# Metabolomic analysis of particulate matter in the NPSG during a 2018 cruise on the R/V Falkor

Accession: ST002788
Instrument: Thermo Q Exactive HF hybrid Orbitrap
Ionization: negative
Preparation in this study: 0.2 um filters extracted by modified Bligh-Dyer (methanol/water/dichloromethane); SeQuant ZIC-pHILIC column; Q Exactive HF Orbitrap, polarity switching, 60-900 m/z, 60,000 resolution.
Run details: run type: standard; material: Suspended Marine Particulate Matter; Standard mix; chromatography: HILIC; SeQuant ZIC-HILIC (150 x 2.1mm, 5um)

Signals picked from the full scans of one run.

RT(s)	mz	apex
612	193.973	2.4e5
612	199.170	1.8e5
612	138.066	1.1e5
612	111.055	1.1e5
614	230.955	1.1e5
615	71.013	2.3e5
615	88.039	1.4e5
615	115.003	5.7e5
615	194.969	1.2e5
615	83.993	1.1e5
617	60.978	1.6e5
617	171.138	9.7e4
617	255.923	9.4e4
617	149.994	9.3e4
617	250.963	6.8e4
618	157.061	1.8e5
618	157.015	9.9e4
618	136.957	9.5e4
619	61.027	2.7e5
619	76.997	1.2e5
620	155.058	1.8e5
620	134.985	1.2e5
621	60.870	4.8e5
621	136.978	1.8e5
622	142.962	8.8e4
623	60.974	1.6e5
623	84.008	1.5e5
624	163.987	1.8e5
624	61.009	1.7e5
624	155.070	8.5e4
624	99.019	8.3e4
624	318.097	1.1e5
624	181.997	9.1e4
624	127.896	8.0e4
624	215.092	7.9e4
625	213.073	1.0e5
626	221.978	1.1e5
626	114.018	1.0e5
627	134.960	5.3e5
627	61.010	1.7e5
